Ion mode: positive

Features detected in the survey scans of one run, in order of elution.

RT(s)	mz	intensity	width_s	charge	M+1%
942	660.624	6.8e1	12	-	-
942	532.469	6.5e1	37	-	-
942	658.609	5.7e1	11	-	-
942	654.575	4.5e1	9	-	-
942	601.532	3.6e1	15	-	-
942	521.483	2.9e1	6	-	-
942	100.954	1.8e1	11	-	-
943	577.534	6.8e1	17	-	-
943	680.666	3.6e1	5	-	-
943	625.623	3.6e1	5	-	-
943	223.985	3.6e1	6	-	-
943	480.440	3.5e1	2	-	-
943	471.319	2.4e1	4	-	-
943	636.619	8.7e1	17	-	-
943	632.593	8.5e1	27	-	-
943	144.980	6.7e1	12	-	-
943	523.487	5.1e1	4	-	-
943	542.543	5.0e1	13	-	-
943	186.974	4.1e1	6	-	-
943	157.076	3.2e1	5	-	-
943	694.696	2.9e1	6	-	-
944	610.600	8.3e1	16	-	-
944	638.631	6.9e1	18	-	-
944	539.514	5.9e1	8	-	-
944	631.577	4.3e1	4	-	-
944	675.645	3.9e1	9	-	-
944	559.477	2.6e1	4	-	-
944	499.491	2.4e1	6	-	-
944	534.484	8.0e1	20	-	-
944	579.551	7.1e1	12	-	-
944	676.654	6.8e1	17	-	-
944	553.539	6.5e1	5	-	-
944	660.616	6.4e1	4	-	-
944	605.553	5.0e1	3	-	-
944	226.949	3.9e1	12	-	-
944	645.585	3.8e1	7	-	-
944	509.469	2.6e1	2	-	-
944	696.640	2.4e1	5	-	-
944	165.987	2.0e1	11	-	-
945	567.550	7.2e1	10	-	-
945	141.982	4.4e1	9	-	-
945	698.634	3.0e1	5	-	-
945	158.961	2.1e1	4	-	-
945	748.730	2.1e1	10	-	-
945	549.504	5.0e1	34	-	-
945	583.583	4.0e1	6	-	-
945	575.529	3.5e1	4	-	-
945	468.443	3.2e1	7	-	-
945	500.498	2.4e1	4	-	-
945	760.726	2.3e1	6	-	-
945	454.424	1.8e1	5	-	-
946	624.616	8.9e1	7	-	-
946	662.635	7.4e1	8	-	-
946	690.667	5.1e1	10	-	-
946	617.564	4.8e1	18	-	-
946	611.601	4.0e1	4	-	-
946	700.644	3.6e1	5	-	-
946	470.458	3.0e1	4	-	-
946	486.478	2.4e1	8	-	-
946	493.239	2.1e1	4	-	-
946	653.664	2.0e1	3	-	-
946	591.540	6.1e1	8	-	-
946	678.675	4.8e1	4	-	-
946	527.518	3.5e1	4	-	-
946	243.876	2.9e1	11	-	-
947	574.521	6.6e1	4	-	-
947	656.594	5.1e1	4	-	-
947	528.538	4.5e1	8	-	-
947	558.490	4.3e1	3	-	-
947	597.593	4.1e1	6	-	-
947	718.696	3.4e1	7	-	-
947	629.556	3.3e1	2	-	-
947	657.588	3.1e1	5	-	-
947	158.964	3.0e1	3	-	-
947	705.677	2.6e1	10	-	-
947	115.965	2.0e1	4	-	-
947	602.542	8.4e1	5	1	60
947	407.315	7.2e1	5	-	-
947	140.991	6.4e1	17	-	-
947	649.623	4.3e1	8	-	-
947	659.607	4.3e1	6	-	-
947	665.653	3.4e1	2	-	-
947	547.491	3.3e1	6	-	-
947	383.260	2.3e1	7	-	-
947	449.347	2.0e1	10	-	-
947	611.486	1.8e1	4	-	-
948	662.641	7.0e1	4	-	-
948	581.562	6.6e1	20	-	-
948	555.547	6.1e1	23	-	-
948	496.478	5.6e1	5	-	-
948	656.578	4.3e1	3	-	-
948	587.518	4.0e1	3	-	-
948	157.080	3.3e1	16	-	-
948	659.596	3.1e1	10	-	-
948	696.629	2.8e1	3	-	-
948	730.691	2.7e1	9	-	-
948	693.668	2.5e1	3	-	-
948	456.447	1.9e1	7	-	-
948	508.468	6.7e1	6	-	-
948	551.519	5.7e1	9	-	-
948	556.553	5.1e1	4	-	-
948	354.183	4.8e1	2	-	-
948	678.658	4.8e1	4	-	-
948	541.535	4.4e1	26	-	-
948	684.616	3.7e1	10	-	-
948	671.603	3.2e1	6	-	-
948	504.440	2.4e1	5	-	-
948	478.424	2.1e1	3	-	-
949	143.955	7.7e1	13	-	-
949	609.588	6.3e1	10	-	-
949	600.521	5.6e1	6	-	-
949	518.455	3.5e1	6	-	-
949	142.988	3.1e1	2	-	-
949	607.580	6.0e1	5	-	-
949	600.530	5.6e1	11	-	-
949	635.599	5.1e1	4	-	-
949	145.953	3.4e1	20	-	-
949	393.289	2.9e1	7	-	-
949	669.592	2.2e1	3	-	-
950	593.565	7.5e1	14	-	-
950	661.623	4.6e1	10	-	-
950	611.613	3.3e1	7	-	-
950	530.237	1.8e1	4	-	-
950	664.650	6.6e1	8	-	-
950	579.541	6.4e1	3	-	-
950	643.578	3.7e1	22	-	-
950	470.451	3.7e1	8	-	-
950	641.556	2.7e1	3	-	-
950	715.653	1.9e1	5	-	-
951	632.594	8.5e1	6	-	-
951	534.492	8.0e1	5	-	-
951	686.633	4.7e1	9	-	-
951	603.547	4.7e1	5	-	-
951	689.652	3.5e1	15	-	-
951	561.506	3.1e1	2	-	-
951	703.677	2.7e1	5	-	-
951	243.880	2.5e1	3	-	-
951	598.487	2.5e1	5	-	-
951	483.460	2.3e1	7	-	-
951	527.220	2.3e1	11	-	-
951	506.235	2.1e1	4	-	-
951	526.522	7.6e1	5	-	-
951	624.622	7.5e1	6	-	-
951	596.594	7.3e1	4	-	-
951	563.519	6.1e1	6	-	-
951	537.497	5.2e1	4	-	-
951	635.610	4.9e1	4	-	-
951	692.685	4.8e1	5	-	-
951	645.587	4.5e1	9	-	-
951	441.309	4.3e1	5	-	-
951	570.468	4.1e1	6	-	-
951	146.977	4.1e1	29	-	-
951	547.478	3.6e1	4	-	-
951	679.678	2.7e1	5	-	-
951	430.897	2.0e1	5	-	-
952	642.571	6.0e1	11	-	-
952	678.666	5.5e1	8	-	-
952	572.502	5.1e1	11	-	-
952	704.678	4.7e1	9	-	-
952	558.486	4.7e1	5	-	-
952	609.597	4.7e1	11	-	-
952	651.645	3.9e1	14	-	-
952	484.474	3.7e1	7	-	-
952	530.460	3.5e1	5	-	-
952	587.516	3.4e1	4	-	-
952	492.440	3.2e1	18	-	-
952	513.509	3.0e1	6	-	-
952	165.990	2.3e1	3	-	-
952	553.540	6.2e1	6	-	-
952	631.577	4.6e1	8	-	-
952	670.615	3.8e1	6	-	-
952	728.683	2.8e1	7	-	-
953	674.635	6.5e1	10	-	-
953	601.532	2.9e1	3	-	-
953	707.711	2.9e1	3	-	-
953	712.661	2.8e1	6	-	-
953	100.010	2.4e1	4	-	-
953	719.703	2.3e1	3	-	-
953	644.591	6.8e1	24	-	-
953	623.607	5.3e1	4	-	-
953	600.541	5.2e1	3	-	-
953	523.492	5.1e1	9	-	-
953	617.560	5.0e1	3	-	-
953	612.616	4.2e1	6	1	46
953	535.493	4.1e1	6	-	-
953	690.658	3.9e1	2	-	-
954	546.487	6.6e1	19	-	-
954	637.616	5.9e1	5	-	-
954	498.486	5.9e1	30	-	-
954	563.516	5.3e1	15	-	-
954	615.547	4.2e1	19	-	-
954	157.081	3.5e1	5	-	-
954	679.666	2.7e1	6	-	-
954	103.950	2.1e1	6	-	-
954	341.258	1.9e1	3	-	-
954	602.548	8.9e1	8	-	-
954	586.517	6.0e1	16	-	-
954	556.567	5.0e1	6	-	-
954	626.641	3.6e1	8	-	-
954	657.596	3.1e1	7	-	-
954	513.505	2.8e1	5	-	-
954	497.478	2.7e1	7	-	-
954	559.489	2.4e1	4	-	-
955	673.616	3.8e1	7	-	-
955	616.558	8.4e1	27	-	-
955	607.577	8.0e1	29	-	-
955	581.555	6.5e1	6	-	-
955	551.519	6.4e1	14	-	-
955	570.567	4.7e1	4	-	-
955	413.263	4.2e1	2	-	-
955	186.977	4.1e1	8	-	-
955	468.443	2.7e1	7	-	-
955	669.587	2.6e1	2	-	-
955	142.987	2.5e1	13	-	-
955	449.352	1.8e1	4	-	-
956	646.613	8.8e1	6	-	-
956	614.552	6.3e1	11	-	-
956	383.293	4.9e1	8	-	-
956	141.981	4.2e1	3	-	-
956	636.613	9.0e1	4	-	-
956	624.616	8.9e1	6	-	-
956	512.496	6.9e1	11	-	-
956	569.565	6.1e1	16	-	-
956	546.479	5.9e1	8	-	-
956	542.540	3.9e1	5	-	-
956	611.612	3.7e1	5	-	-
956	182.955	3.4e1	7	-	-
956	521.470	2.9e1	5	-	-
956	485.479	2.2e1	4	-	-
956	466.427	2.0e1	4	-	-
957	672.627	5.5e1	8	-	-
957	496.468	5.5e1	5	-	-
957	649.627	5.3e1	9	-	-
957	441.305	5.1e1	10	-	-
957	186.973	3.2e1	4	-	-
957	493.224	1.8e1	4	-	-
957	595.574	6.6e1	13	-	-
957	672.621	5.9e1	25	-	-
957	663.637	4.5e1	4	-	-
957	698.630	4.2e1	5	-	-
957	612.521	3.1e1	7	-	-
957	509.468	2.6e1	2	-	-
957	571.470	1.9e1	5	-	-
958	143.958	6.8e1	6	-	-
958	140.993	4.8e1	12	-	-
958	617.568	4.4e1	4	-	-
958	523.488	4.4e1	10	-	-
958	129.985	1.8e1	5	-	-
958	646.605	8.7e1	16	-	-
958	506.459	4.8e1	5	-	-
958	514.507	3.5e1	6	-	-
958	728.677	3.1e1	3	-	-
958	486.481	2.6e1	9	-	-
958	744.697	2.3e1	6	-	-
959	602.551	7.8e1	3	-	-
959	676.647	7.0e1	8	-	-
959	484.465	4.0e1	4	1	41
959	598.600	3.7e1	4	-	-
959	541.542	3.6e1	5	-	-
959	103.955	2.5e1	13	-	-
959	685.624	2.2e1	6	-	-
959	610.604	8.5e1	5	-	-
959	674.627	5.6e1	4	-	-
959	575.510	5.4e1	4	-	-
959	721.703	1.9e1	6	-	-
960	628.564	6.0e1	27	-	-
960	666.654	6.0e1	11	-	-
960	589.530	4.8e1	6	-	-
960	631.571	4.8e1	5	-	-
960	339.270	3.5e1	4	-	-
960	136.015	2.2e1	5	-	-
960	623.610	6.0e1	4	-	-
960	684.618	4.3e1	10	-	-
960	141.976	4.2e1	6	-	-
960	599.516	2.7e1	7	-	-
960	100.008	2.5e1	11	-	-
960	745.690	2.2e1	3	-	-
961	648.625	8.8e1	7	1	63
961	482.461	4.1e1	3	-	-
961	570.581	4.0e1	5	-	-
961	509.474	3.6e1	13	-	-
961	544.474	3.2e1	15	-	-
961	527.519	3.2e1	7	-	-
961	480.441	2.9e1	5	-	-
961	141.985	2.8e1	4	-	-
961	341.258	1.8e1	12	-	-
961	565.539	6.3e1	9	-	-
961	600.531	6.0e1	33	-	-
961	677.646	4.2e1	5	-	-
961	713.634	1.9e1	4	-	-
962	664.648	7.0e1	3	-	-
962	275.260	5.2e1	4	-	-
962	529.236	4.8e1	5	-	-
962	514.514	3.1e1	5	-	-
962	251.179	3.1e1	4	-	-
962	691.659	2.9e1	6	-	-
962	544.458	2.9e1	4	-	-
962	478.426	1.9e1	3	-	-
962	565.532	7.3e1	26	-	-
962	508.468	6.3e1	3	-	-
962	294.282	5.9e1	3	-	-
962	643.571	4.4e1	14	-	-
962	146.979	4.0e1	10	-	-
962	223.983	2.1e1	7	-	-
963	651.634	4.5e1	3	-	-
963	584.581	4.1e1	9	-	-
963	587.513	3.6e1	6	-	-
963	657.594	3.4e1	2	-	-
963	717.674	2.2e1	4	-	-
964	534.489	6.9e1	5	-	-
964	623.602	5.9e1	6	-	-
964	200.161	4.5e1	5	-	-
964	645.583	4.2e1	2	-	-
964	742.689	2.4e1	4	-	-
964	186.979	2.3e1	5	-	-
964	481.441	2.0e1	4	-	-
964	642.587	6.4e1	5	-	-
964	525.497	4.1e1	7	-	-
964	705.678	3.1e1	11	-	-
964	734.754	2.3e1	4	-	-
964	736.736	1.8e1	5	-	-
964	454.426	1.8e1	3	-	-
965	662.635	8.4e1	18	-	-
965	676.647	7.0e1	2	-	-
965	546.487	5.6e1	3	-	-
965	692.687	5.0e1	11	-	-
965	702.674	4.5e1	5	-	-
965	537.508	4.5e1	8	-	-
965	625.634	4.3e1	7	-	-
965	484.466	3.8e1	13	-	-
965	748.728	2.0e1	4	-	-
965	583.580	5.7e1	8	-	-
965	686.633	4.8e1	9	-	-
965	569.558	4.7e1	6	-	-
965	561.499	4.2e1	6	-	-
965	541.533	3.8e1	7	-	-
965	587.505	3.7e1	5	-	-
965	689.667	3.2e1	3	-	-
966	600.525	6.3e1	4	-	-
966	555.555	6.0e1	8	-	-
966	572.505	5.4e1	6	-	-
966	661.619	4.8e1	6	-	-
966	698.614	2.9e1	6	-	-
966	719.687	2.6e1	10	-	-
966	103.952	2.4e1	5	-	-
966	508.255	1.9e1	4	-	-
966	610.606	8.3e1	5	-	-
966	672.615	5.4e1	3	1	70
966	629.549	4.7e1	9	-	-
966	706.691	4.5e1	9	-	-
966	504.431	2.7e1	6	-	-
966	466.416	2.6e1	10	-	-
966	667.670	2.6e1	4	-	-
967	581.566	7.6e1	16	-	-
967	567.547	7.6e1	5	-	-
967	595.574	7.1e1	3	-	-
967	539.513	5.5e1	10	-	-
967	399.297	2.7e1	4	-	-
967	683.615	2.5e1	6	-	-
967	638.625	8.8e1	15	-	-
967	644.587	7.7e1	13	-	-
967	480.438	3.8e1	5	-	-
967	530.451	2.6e1	3	-	-
967	136.016	1.9e1	5	-	-
968	644.599	6.8e1	5	-	-
968	605.556	6.8e1	8	-	-
968	611.611	3.8e1	10	-	-
968	715.686	2.5e1	4	-	-
968	522.481	7.5e1	11	-	-
968	534.475	6.1e1	3	-	-
968	496.473	6.1e1	11	-	-
968	670.617	5.6e1	7	-	-
968	528.514	3.3e1	4	-	-
968	726.668	3.0e1	6	-	-
968	365.101	2.1e1	7	-	-
968	147.934	1.8e1	6	-	-
969	633.593	6.5e1	10	-	-
969	591.544	6.4e1	8	-	-
969	553.532	5.8e1	9	-	-
969	597.593	4.3e1	10	-	-
969	494.444	4.2e1	4	-	-
969	684.617	3.9e1	10	-	-
969	675.638	3.7e1	4	-	-
969	500.504	2.7e1	5	-	-
969	664.650	7.9e1	5	1	54
969	534.487	7.4e1	8	-	-
969	508.468	6.4e1	7	-	-
969	158.960	5.5e1	27	-	-
969	184.979	5.1e1	12	-	-
969	518.441	3.4e1	3	-	-
969	657.587	3.2e1	6	-	-
969	499.495	1.9e1	4	-	-
970	660.621	8.9e1	9	-	-
970	574.522	8.1e1	3	-	-
970	579.547	7.6e1	39	-	-
970	589.531	5.5e1	7	-	-
970	626.556	5.1e1	5	-	-
970	704.668	5.1e1	8	-	-
970	492.443	3.5e1	5	-	-
970	511.491	3.3e1	7	-	-
